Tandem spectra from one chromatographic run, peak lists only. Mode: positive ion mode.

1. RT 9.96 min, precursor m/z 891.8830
MZ = [579.5252,578.5187,580.5288,874.7436,577.5110,88.1133,604.5322,576.5009,603.5278,891.8775,591.4969,575.4965,605.5389,606.5399,592.5104,602.5231,102.1297,89.1165]
intensity = [100,71,67,60,56,32,21,18,16,16,14,13,13,11,11,10,9,8]

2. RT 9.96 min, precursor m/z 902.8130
MZ = [902.8102,102.1290,885.6950]
intensity = [100,50,2]

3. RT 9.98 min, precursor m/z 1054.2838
MZ = [1054.2958,184.0735,355.0691,429.0829,503.1037,221.0822,1037.2933,299.0610,281.0518,185.0778,577.1146,429.1034,415.0199,638.4933,149.0450,207.0291,796.7051,771.6296]
intensity = [100,28,13,6,6,5,4,4,4,4,4,2,2,2,2,2,2,2]

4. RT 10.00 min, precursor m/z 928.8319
MZ = [928.8251,102.1289,911.7291]
intensity = [100,52,8]

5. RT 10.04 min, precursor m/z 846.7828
MZ = [549.4781,829.7148,548.4722,601.5071,551.4904,573.4775,550.4889,547.4646,575.4916,600.5029,574.4876,572.4719,546.4562,577.5090,576.5023,571.4680,599.4992,603.5228]
intensity = [100,83,77,66,63,60,60,56,55,48,44,43,26,22,18,14,14,13]

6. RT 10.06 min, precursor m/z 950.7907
MZ = [88.1131,829.7031,603.5346,830.7174,933.8301,601.5089,915.8266,933.7640,633.5731,653.5300,947.6993,652.5182,493.3884]
intensity = [100,92,21,14,10,8,8,7,6,5,4,4,4]

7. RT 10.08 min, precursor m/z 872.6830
MZ = [575.4965,855.7319,576.5044,599.4945,574.4889,577.5081,598.4892,573.4828,601.5086,600.5033,597.4861,572.4729,854.7273,837.7223,261.2210,603.5204,571.4684,602.5200]
intensity = [100,83,76,76,75,71,58,40,26,24,24,12,11,11,7,6,6,5]

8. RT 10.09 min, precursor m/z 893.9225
MZ = [875.7076,116.1440,806.5774,846.6860,876.7908,652.5591,875.7311,876.7143,577.5198,549.4913,520.4440,88.1138,620.5261,858.8119,578.5140,624.5221,876.7442,521.4546]
intensity = [100,62,54,50,44,40,40,33,28,27,23,21,21,20,19,17,14,12]

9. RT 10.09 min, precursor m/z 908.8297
MZ = [587.5000,575.5020,891.7385,611.5001,635.4992,649.5177,890.8291,561.4847,623.5031,589.5145,337.2731,609.4871,890.7279,313.2600,299.2371,599.5007,637.5214,613.5119]
intensity = [100,90,89,87,52,40,35,33,25,24,14,14,12,12,11,11,11,9]

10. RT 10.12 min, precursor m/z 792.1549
MZ = [774.7608,495.4362,492.5117,523.4666,551.5002,510.5169,774.7927,775.7761,467.4019,536.5355,523.4906,510.5387,536.5633,518.5310,490.5073]
intensity = [100,66,62,41,37,20,16,12,8,7,7,7,5,5,5]

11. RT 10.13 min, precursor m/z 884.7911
MZ = [587.5001,599.4993,867.7359,589.5122,585.4839,601.5129,597.4829]
intensity = [100,57,33,15,14,9,7]

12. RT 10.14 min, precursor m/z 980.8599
MZ = [980.8548,102.1284,963.7224,655.4940,291.2345,430.3779,963.7782]
intensity = [100,38,19,4,2,2,2]

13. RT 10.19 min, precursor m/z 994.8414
MZ = [994.8414,88.1135,430.3781,445.3634,517.4851,429.3716,116.1438,851.7047,533.4735,675.5605,907.7380,977.6969,89.1164,605.5439,892.6420,649.5414,977.7881,697.5336]
intensity = [100,15,13,7,6,4,3,2,1,1,1,1,1,1,1,1,1,1]

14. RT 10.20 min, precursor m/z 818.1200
MZ = [518.5262,516.5179,252.2686,800.7710,537.4894,520.5367,523.4728,184.0731,800.7964,600.6087,575.5049,250.2427,185.0775]
intensity = [100,43,41,30,30,24,18,15,13,8,5,5,5]

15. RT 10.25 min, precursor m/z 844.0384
MZ = [549.4943,535.4728,544.5355,826.7943,563.4996,546.5575,523.4645,572.5737,509.4797,577.4077,509.4366,184.0703,544.5670,521.4538,825.6976]
intensity = [100,81,80,67,61,60,48,39,26,17,16,14,11,11,7]

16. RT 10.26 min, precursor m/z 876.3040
MZ = [577.5082,578.5107,576.5013,601.5077,602.5110,858.7485,575.4945,600.5023,603.5232,579.5217,574.4889,604.5263,599.4981,580.5253,840.7379,573.4847]
intensity = [100,78,68,67,62,56,34,28,12,12,10,9,9,9,5,5]

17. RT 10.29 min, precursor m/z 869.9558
MZ = [782.5500,782.5748,88.1128,572.5727,852.7116,184.0712,599.4926,580.5210,852.8064,589.4944,523.4637,89.1170,768.5825,552.5118]
intensity = [100,77,49,25,24,17,15,15,12,10,10,8,6,5]

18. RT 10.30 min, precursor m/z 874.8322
MZ = [577.5093,601.5093,576.5051,600.5052,857.7485,575.4974,579.5235,578.5202,574.4898,599.5013,603.5217,602.5192,573.4852,839.7355,261.2212,263.2350]
intensity = [100,89,88,75,68,62,39,38,33,20,15,13,11,11,4,4]

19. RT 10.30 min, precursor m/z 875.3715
MZ = [577.5093,601.5079,576.5056,600.5051,575.4972,857.7499,579.5239,578.5187,574.4888,599.4984,603.5235,602.5189,573.4866,839.7417]
intensity = [100,91,85,61,56,51,35,34,28,16,14,12,9,8]

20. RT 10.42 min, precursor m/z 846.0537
MZ = [758.5670,828.6608,369.3506,579.4357,546.5514,548.4783,184.0750]
intensity = [100,34,18,12,11,9,6]

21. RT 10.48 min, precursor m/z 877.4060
MZ = [577.5087,603.5227,579.5220,602.5189,576.5037,578.5183,575.4991,601.5156,859.7592,604.5296,605.5379,580.5274]
intensity = [100,96,75,73,72,72,24,19,19,12,6,6]

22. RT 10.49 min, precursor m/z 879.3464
MZ = [579.5192,578.5118,604.5253,577.5080,580.5253,603.5240,605.5298,581.5294,576.5026,861.7650,602.5189,575.4974,601.5196,607.5414,597.4886,599.4938,582.5344]
intensity = [100,98,94,75,72,60,60,46,26,24,22,10,7,6,6,6,4]

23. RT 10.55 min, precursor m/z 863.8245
MZ = [590.5212,564.5048,563.5025,576.5050,566.5203,578.5203,589.5157,604.5359,565.5168,575.5007,577.5180,603.5311,592.5354,562.4886,846.7656,591.5317,561.4861]
intensity = [100,98,59,57,56,53,49,38,31,30,27,16,12,10,7,6,5]

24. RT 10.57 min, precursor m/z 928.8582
MZ = [911.7896,629.5397,578.5200,628.5359,655.5552,579.5240,654.5507,605.5383,627.5271,604.5367,631.5579,577.5150,603.5306,626.5206,630.5486,893.7852,653.5444,606.5510]
intensity = [100,67,54,52,48,45,42,31,31,30,22,19,15,13,11,11,9,8]

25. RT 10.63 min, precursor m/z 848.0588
MZ = [548.4829,830.7432,574.5919,576.5024,830.7004,760.5668,550.4695,549.4988,760.6299,574.4791,552.4995,574.5045]
intensity = [100,98,92,79,74,71,60,60,47,41,40,20]

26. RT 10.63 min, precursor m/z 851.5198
MZ = [577.5159,551.5004,578.5197,552.5035,549.4848]
intensity = [100,57,52,30,5]

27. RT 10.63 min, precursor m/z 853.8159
MZ = [579.5240,580.5250,553.5068,578.5218,554.5078,552.5040,577.5139,551.4947]
intensity = [100,86,54,54,39,34,12,12]

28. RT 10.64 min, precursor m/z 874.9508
MZ = [575.4971,601.5145,577.5163,857.7537,603.5275,551.5006,618.6169,573.4796,579.5287]
intensity = [100,92,79,11,9,8,7,4,4]

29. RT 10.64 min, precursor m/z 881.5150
MZ = [603.5296,579.5257,577.5128,580.5259,575.5010,581.5296,606.5446,605.5426,607.5390,578.5178,265.2553,579.0886,578.8856,599.4885,876.8210,239.2387,601.6070,313.2723]
intensity = [100,99,96,75,54,47,46,45,35,27,15,14,10,10,8,7,7,6]

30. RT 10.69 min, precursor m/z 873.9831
MZ = [576.5062,574.5956,600.5126,575.4971,786.5922,599.5023,856.7521,576.6014,591.5261,856.8527,578.5120,786.6210,577.5134,184.0721,574.4843,573.4901,369.3464,369.3646]
intensity = [100,53,51,47,43,38,35,24,23,21,20,19,18,17,17,17,16,14]

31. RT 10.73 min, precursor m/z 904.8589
MZ = [605.5393,604.5371,603.5272,607.5559,602.5196,606.5527,887.7964,601.5196,631.5555,575.5012,630.5485]
intensity = [100,76,70,44,35,34,16,14,14,9,7]

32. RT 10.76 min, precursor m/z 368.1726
MZ = [161.1299,147.1167,215.1792,259.2419,307.8452,245.2242]
intensity = [100,96,46,25,14,12]

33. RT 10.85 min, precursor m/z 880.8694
MZ = [579.5255,607.5555,578.5203,606.5516,581.5388,580.5355,577.5168,605.5481,551.4995,863.7906]
intensity = [100,94,79,79,78,74,25,22,6,4]

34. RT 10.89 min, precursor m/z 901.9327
MZ = [602.5193,602.6194,579.5328,577.5170,605.5510,604.5334,601.5184,884.7794,578.5616,884.8802,603.5421,884.8538,841.7173,604.6341,630.5461,841.6849,252.2657,576.4918]
intensity = [100,99,96,93,90,81,60,36,28,23,22,21,17,16,14,12,12,12]

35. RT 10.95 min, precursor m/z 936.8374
MZ = [88.1131,591.5627,933.7866,933.9080,651.5475,933.8664,830.7031]
intensity = [100,19,14,12,8,5,4]

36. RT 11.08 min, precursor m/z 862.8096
MZ = [589.5517,862.8179,563.5391,565.5535,577.5198,575.5156,561.5223,591.5629,603.5325,563.5008,845.8138,591.5790,561.5393]
intensity = [100,89,79,74,18,14,10,9,9,8,6,6,5]

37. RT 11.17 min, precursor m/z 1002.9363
MZ = [1002.9326,88.1130,984.9604,961.7950,999.6946,921.6130,689.6510,943.7692,925.7887,691.6669,687.6233,674.6176,605.5474,369.3540,967.6806,961.8239,943.7962,922.7531]
intensity = [100,12,2,2,1,1,1,1,1,1,1,1,1,1,1,1,1,1]

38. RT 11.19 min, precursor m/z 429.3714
MZ = [429.3688,165.0895,191.1044,233.1575,189.1302,149.0941,163.1053,175.1135,173.1258,187.1044,71.0838,190.0960,177.0925]
intensity = [100,35,15,14,10,7,6,5,5,3,3,2,2]

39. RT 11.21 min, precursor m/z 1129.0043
MZ = [1129.0018,855.7364,829.7250,575.4969,601.5178,577.5146,831.7305,603.5325,1111.9602,827.7140,599.4926,415.3564,883.7609,520.3381,831.7641,977.9286,447.3658,1112.0348]
intensity = [100,24,14,11,7,6,5,5,5,5,4,4,3,2,2,2,2,2]

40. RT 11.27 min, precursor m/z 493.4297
MZ = [102.1281,103.1312,364.1783]
intensity = [100,31,6]

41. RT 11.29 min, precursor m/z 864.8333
MZ = [591.5658,565.5520,864.8305,563.5366,577.5148,847.8034,579.5291,593.5855]
intensity = [100,63,61,21,19,16,6,5]

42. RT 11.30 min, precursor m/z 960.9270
MZ = [661.6085,687.6238,577.5145,659.5922,605.5456,603.5308,633.5773,943.8610,631.5591]
intensity = [100,60,52,37,34,17,8,7,4]

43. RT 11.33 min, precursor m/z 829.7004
MZ = [829.7016,563.4141,732.5447,299.1287,550.3942,551.4274]
intensity = [100,12,7,6,4,1]

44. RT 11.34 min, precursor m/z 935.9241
MZ = [636.5972,662.6134,634.5817,578.5197,606.5503,635.5934,661.6077,577.5153,633.5782,605.5477,608.5648,550.4881,580.5345,690.6425,664.6291,549.4845,918.8464,579.5320]
intensity = [100,87,74,58,51,45,36,35,33,27,9,8,6,6,6,5,4,4]

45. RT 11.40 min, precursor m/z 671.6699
MZ = [370.3546,369.3516,161.1314]
intensity = [100,75,4]

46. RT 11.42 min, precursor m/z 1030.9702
MZ = [1030.9628,88.1133,935.5623,369.3473,995.6594,689.6385,601.5034,839.4899,687.6315,965.6115,294.2217,293.1946,953.5784,333.2777,995.8531,221.1496,237.1461,1013.6736]
intensity = [100,10,9,8,8,5,4,3,3,3,2,2,2,2,2,2,1,1]

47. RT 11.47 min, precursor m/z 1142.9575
MZ = [429.3714,445.3663,1125.9384,1142.9628]
intensity = [100,31,13,5]

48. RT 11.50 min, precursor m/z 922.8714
MZ = [922.8715,551.4944,649.5011,649.6061,577.5220,601.5207,625.5188,515.4059,621.5736,651.6078,649.5709,905.7524,623.5951,551.5188,837.6984,835.6002,369.3437,663.6349]
intensity = [100,21,19,19,19,18,16,16,13,13,8,8,8,8,6,6,6,6]

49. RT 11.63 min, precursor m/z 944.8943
MZ = [944.8876,647.6319,645.6126,671.6310,927.8685,601.5202,369.3503,671.5786,673.6547,643.5859]
intensity = [100,66,62,27,17,14,11,7,7,3]

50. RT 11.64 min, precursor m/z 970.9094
MZ = [673.6442,671.6310,953.8914,601.5193,369.3503,671.5777,697.6471,577.5251,599.5016,675.6789,647.6389,603.5346,863.5480,669.6213]
intensity = [100,69,28,16,14,12,10,6,5,5,5,5,5,4]

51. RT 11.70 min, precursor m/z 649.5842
MZ = [649.5899,562.4009,552.5013,367.3323,88.1124]
intensity = [100,38,10,8,2]

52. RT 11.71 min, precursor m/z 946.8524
MZ = [946.8505,649.5875,647.5732,369.3512,623.5700,673.6489]
intensity = [100,92,24,13,6,4]

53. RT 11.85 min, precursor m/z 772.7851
MZ = [772.7874,755.7612,475.5306,184.0730,298.2779,501.5443,167.1766,503.4724,414.2768,125.1325]
intensity = [100,98,36,27,14,8,6,5,5,5]

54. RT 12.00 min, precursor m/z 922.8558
MZ = [623.5742,922.8555,649.5911,369.3508,651.6022]
intensity = [100,80,36,10,6]

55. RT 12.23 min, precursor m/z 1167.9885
MZ = [1167.9913,429.3712,445.3663,487.4155,503.4168]
intensity = [100,83,40,5,4]

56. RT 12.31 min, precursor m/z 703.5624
MZ = [703.5610,615.4705,685.5490,335.2194,184.0730,614.4617,247.1300,632.4752,686.5530,317.2080,563.4413,585.4574]
intensity = [100,24,17,7,5,4,4,3,3,3,3,1]

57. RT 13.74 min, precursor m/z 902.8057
MZ = [902.8093,603.5331,601.5175,605.5436,602.5189]
intensity = [100,68,17,13,5]

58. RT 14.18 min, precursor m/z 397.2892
MZ = [149.0236,256.9648,380.2121,150.0273,216.9463,232.9715,250.9702,336.9596,337.0914,276.9474,173.0421,285.1704,155.0317,234.9570,339.1559,338.9669,101.0609,88.1178]
intensity = [100,87,83,77,52,49,44,43,40,37,35,30,18,18,16,16,15,14]

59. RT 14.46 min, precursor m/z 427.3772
MZ = [344.9808,262.9823,102.1278,323.0321,341.0450,296.9897,185.1154,355.8745,322.9385,149.0259,104.9924,88.1099]
intensity = [100,70,53,23,16,15,15,12,12,8,7,4]

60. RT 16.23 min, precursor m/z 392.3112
MZ = [149.0231,150.0264,167.0335,168.0369,280.1612]
intensity = [100,50,12,6,6]

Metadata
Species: Homo sapiens
Time: visit 3
Material: plasma
Clinical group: metabolic syndrome
Data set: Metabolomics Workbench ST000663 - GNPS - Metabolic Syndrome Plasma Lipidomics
